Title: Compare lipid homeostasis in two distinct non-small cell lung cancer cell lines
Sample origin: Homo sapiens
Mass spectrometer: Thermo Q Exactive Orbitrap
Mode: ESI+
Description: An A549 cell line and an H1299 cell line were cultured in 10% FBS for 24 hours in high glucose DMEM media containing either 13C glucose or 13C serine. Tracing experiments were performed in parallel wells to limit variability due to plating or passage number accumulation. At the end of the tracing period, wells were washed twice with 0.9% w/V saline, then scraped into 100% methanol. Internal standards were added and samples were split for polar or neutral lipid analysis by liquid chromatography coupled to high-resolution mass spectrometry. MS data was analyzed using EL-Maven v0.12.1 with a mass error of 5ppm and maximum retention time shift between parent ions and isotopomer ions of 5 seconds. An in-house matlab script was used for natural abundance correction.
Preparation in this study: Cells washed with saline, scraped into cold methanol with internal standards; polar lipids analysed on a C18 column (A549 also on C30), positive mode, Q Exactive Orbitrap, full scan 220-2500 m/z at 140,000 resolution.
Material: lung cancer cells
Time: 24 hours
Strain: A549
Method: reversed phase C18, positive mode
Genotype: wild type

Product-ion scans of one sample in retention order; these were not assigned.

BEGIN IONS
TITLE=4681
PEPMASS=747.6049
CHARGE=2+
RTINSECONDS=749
86.0962 8
124.9996 3
167.9796 2
184.0730 100
185.0767 11
606.5440 2
END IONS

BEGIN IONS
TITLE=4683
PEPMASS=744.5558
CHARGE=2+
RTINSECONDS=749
60.0808 2
86.0963 8
124.9995 3
184.0731 100
END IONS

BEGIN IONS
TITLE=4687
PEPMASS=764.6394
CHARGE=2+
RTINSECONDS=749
58.0653 5
60.0809 4
67.0543 4
69.0699 3
79.0541 2
81.0699 4
83.0854 3
86.0961 9
93.0697 3
95.0854 5
109.1010 3
121.1006 2
124.9995 3
144.1015 8
162.1121 3
184.0732 100
185.0767 15
236.1488 65
392.3131 2
393.3182 3
395.3231 2
482.3827 26
500.3936 59
623.5732 3
764.6378 40
END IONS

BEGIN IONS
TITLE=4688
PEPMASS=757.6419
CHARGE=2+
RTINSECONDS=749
67.0543 3
81.0698 3
83.0853 2
86.0963 8
93.0698 2
95.0854 4
124.9998 3
184.0732 100
185.0768 4
392.3147 2
394.3212 10
END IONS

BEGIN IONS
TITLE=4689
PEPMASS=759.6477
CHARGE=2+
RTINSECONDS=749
86.0963 8
124.9995 3
184.0731 100
185.0766 3
618.5527 3
END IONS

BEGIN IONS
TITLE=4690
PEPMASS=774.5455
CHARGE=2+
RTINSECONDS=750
86.0963 8
120.9657 3
124.9996 4
164.0081 3
184.0732 100
END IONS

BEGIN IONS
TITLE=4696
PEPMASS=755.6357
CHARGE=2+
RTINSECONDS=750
67.0542 6
69.0697 3
79.0540 4
81.0698 6
83.0853 2
86.0962 8
91.0541 3
93.0699 5
95.0853 6
105.0697 3
107.0853 2
119.0855 3
121.1013 4
124.9995 3
135.1167 3
184.0731 100
185.0762 2
266.2835 5
364.2571 5
366.2977 3
392.3142 21
END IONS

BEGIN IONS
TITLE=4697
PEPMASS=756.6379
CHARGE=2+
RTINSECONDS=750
67.0541 4
69.0697 2
79.0541 2
81.0697 4
83.0853 2
86.0962 8
91.0541 2
93.0698 3
95.0852 4
124.9996 3
184.0731 100
185.0767 8
227.1276 2
266.2833 2
267.2878 2
364.2602 2
392.3145 6
393.3175 9
END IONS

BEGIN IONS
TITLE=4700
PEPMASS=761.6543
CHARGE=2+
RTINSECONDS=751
81.0698 2
86.0963 7
95.0853 2
124.9996 2
184.0731 100
185.0768 6
620.5604 7
END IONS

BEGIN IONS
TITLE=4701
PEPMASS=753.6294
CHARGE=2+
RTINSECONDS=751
67.0543 4
69.0698 4
79.0539 3
81.0698 7
83.0854 2
86.0961 6
91.0540 4
93.0697 4
95.0853 6
105.0695 3
107.0853 2
109.1010 3
119.0852 2
121.1009 3
124.9997 3
133.1010 2
135.1169 3
184.0730 100
185.0769 4
266.2828 3
363.2876 3
364.2915 3
389.3040 6
390.3095 9
END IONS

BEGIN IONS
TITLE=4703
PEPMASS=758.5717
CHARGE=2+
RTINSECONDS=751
67.0541 2
69.0698 4
81.0697 4
83.0854 3
86.0962 8
95.0854 5
97.1009 3
109.1009 2
121.1010 2
124.9993 4
135.1168 3
184.0731 100
185.0767 9
617.5495 16
END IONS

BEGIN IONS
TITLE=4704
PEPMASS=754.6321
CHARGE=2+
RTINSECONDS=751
67.0542 4
69.0697 3
79.0540 2
81.0697 5
83.0854 2
86.0963 9
91.0539 2
93.0697 3
95.0851 3
104.1068 2
120.9658 2
124.9995 3
164.0078 2
184.0731 100
185.0767 6
266.2830 2
391.3112 6
END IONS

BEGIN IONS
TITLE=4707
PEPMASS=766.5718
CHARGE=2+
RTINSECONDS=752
57.0700 4
67.0542 6
69.0334 6
69.0699 8
79.0538 4
81.0699 8
83.0853 7
86.0963 30
93.0698 4
95.0854 9
97.1009 5
107.0854 4
109.1010 6
121.1008 5
124.9997 4
146.9815 48
164.0080 4
184.0731 100
185.0764 9
236.1487 11
237.1523 8
279.2681 11
500.3920 5
501.3980 11
502.3996 8
561.5168 5
583.5062 4
707.4966 16
END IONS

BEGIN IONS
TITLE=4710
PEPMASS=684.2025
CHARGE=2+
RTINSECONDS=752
73.0468 31
91.0572 55
149.0446 11
167.0553 27
221.0844 7
223.0627 5
225.0423 30
227.0216 3
239.0946 30
285.0091 21
299.0607 21
324.9859 5
341.0160 8
342.9962 4
355.0689 31
359.0276 100
373.0797 3
384.3237 5
400.9832 4
418.9956 10
429.0883 21
621.7051 2
END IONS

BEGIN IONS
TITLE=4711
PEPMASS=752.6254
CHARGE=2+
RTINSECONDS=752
55.0543 5
67.0542 16
69.0697 8
79.0541 11
81.0697 20
83.0853 6
86.0962 7
91.0542 8
93.0697 18
95.0854 16
97.0645 7
105.0696 7
107.0854 11
109.1010 7
119.0853 8
121.1010 11
131.0854 5
133.1007 5
135.1166 6
184.0730 100
185.0768 10
266.2832 7
292.2994 5
361.2728 8
363.2884 14
364.2595 9
389.3039 35
390.2760 9
END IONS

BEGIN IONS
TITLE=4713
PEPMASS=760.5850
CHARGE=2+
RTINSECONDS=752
86.0962 7
124.9997 3
184.0731 100
185.0767 7
END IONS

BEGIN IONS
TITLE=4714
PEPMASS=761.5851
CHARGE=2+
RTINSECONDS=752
86.0963 8
95.0856 2
124.9994 3
184.0731 100
185.0768 7
620.5586 6
END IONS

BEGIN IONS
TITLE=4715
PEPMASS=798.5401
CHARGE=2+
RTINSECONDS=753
57.0700 6
67.0541 10
69.0697 10
71.0854 5
79.0542 11
81.0698 14
85.1009 5
86.0963 15
91.0541 6
93.0697 10
95.0854 14
97.0646 8
97.1011 5
107.0854 5
109.1008 6
120.9659 68
121.1008 6
135.1168 6
145.9973 8
146.9813 12
164.0079 50
176.9921 7
184.0731 100
185.0771 12
307.2992 13
487.2206 20
657.5189 36
755.4990 26
END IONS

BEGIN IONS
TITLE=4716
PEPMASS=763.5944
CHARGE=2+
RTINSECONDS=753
60.0810 2
86.0963 8
124.9997 3
184.0730 100
185.0767 4
392.3133 2
622.5681 4
END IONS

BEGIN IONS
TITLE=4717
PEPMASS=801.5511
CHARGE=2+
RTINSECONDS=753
86.0963 9
120.9659 8
124.9995 4
146.9813 3
164.0080 6
184.0730 100
185.0767 11
490.2307 2
660.5285 4
758.5067 3
END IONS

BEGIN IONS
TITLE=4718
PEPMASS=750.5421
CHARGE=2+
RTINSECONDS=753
86.0962 7
120.9658 5
124.9993 3
164.0080 5
184.0731 100
185.0766 14
END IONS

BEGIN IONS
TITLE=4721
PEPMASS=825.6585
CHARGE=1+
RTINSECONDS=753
86.0962 14
124.9994 4
146.9814 17
184.0730 100
185.0764 5
620.5591 3
642.5410 6
END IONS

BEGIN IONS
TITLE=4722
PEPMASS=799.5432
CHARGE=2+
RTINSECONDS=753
57.0700 4
67.0542 7
69.0336 4
69.0699 5
71.0855 5
79.0539 6
81.0699 8
83.0851 4
86.0963 16
91.0539 4
93.0696 5
95.0856 8
109.1009 4
120.9658 27
121.1009 4
124.9997 5
146.9815 21
164.0079 23
176.9917 3
184.0731 100
185.0769 6
307.2993 3
308.3040 3
487.2196 4
488.2233 3
616.5246 4
658.5261 15
756.4968 10
END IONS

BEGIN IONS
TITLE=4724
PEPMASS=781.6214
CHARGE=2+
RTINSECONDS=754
57.0699 7
67.0541 18
69.0697 10
79.0541 19
81.0696 16
83.0853 8
86.0962 29
91.0540 15
93.0698 17
95.0851 13
105.0696 9
107.0853 8
117.0697 9
119.0854 9
121.1011 7
131.0853 10
146.9816 25
184.0731 100
296.3214 14
388.2828 46
389.2861 11
390.2885 7
392.3118 7
394.2977 16
576.5800 7
598.5527 40
640.5782 8
722.5496 21
END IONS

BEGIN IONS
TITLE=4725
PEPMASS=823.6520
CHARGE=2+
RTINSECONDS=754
86.0962 13
124.9997 4
146.9814 13
167.9794 5
184.0730 100
185.0769 4
500.3935 2
640.5323 4
764.6351 3
END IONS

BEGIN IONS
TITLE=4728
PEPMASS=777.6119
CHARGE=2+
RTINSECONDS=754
57.0699 3
67.0542 10
69.0696 3
79.0540 7
81.0698 9
83.0854 3
86.0961 9
91.0540 8
93.0697 10
95.0853 8
97.1010 3
105.0696 6
107.0850 6
109.1012 3
117.0695 4
119.0853 6
120.9659 3
121.1009 4
131.0852 4
145.1009 3
164.0081 3
184.0730 100
294.3142 4
295.3179 5
385.2726 15
386.2763 18
392.2915 6
393.2930 5
END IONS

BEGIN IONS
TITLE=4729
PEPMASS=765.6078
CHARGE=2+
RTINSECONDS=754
60.0808 2
86.0962 7
124.9997 3
184.0730 100
185.0767 3
236.1487 7
237.1521 2
483.3825 2
500.3940 3
501.3953 5
END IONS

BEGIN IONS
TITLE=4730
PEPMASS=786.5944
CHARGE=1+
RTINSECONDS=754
86.0963 9
124.9997 4
146.9815 3
184.0731 100
185.0764 4
699.5512 7
END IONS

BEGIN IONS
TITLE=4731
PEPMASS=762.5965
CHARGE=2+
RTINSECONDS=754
86.0962 8
124.9996 4
184.0730 100
185.0769 5
621.5621 2
END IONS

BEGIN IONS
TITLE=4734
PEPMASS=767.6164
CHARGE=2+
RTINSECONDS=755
60.0807 2
86.0963 8
124.9997 3
146.9815 3
184.0731 100
185.0769 5
186.0780 2
END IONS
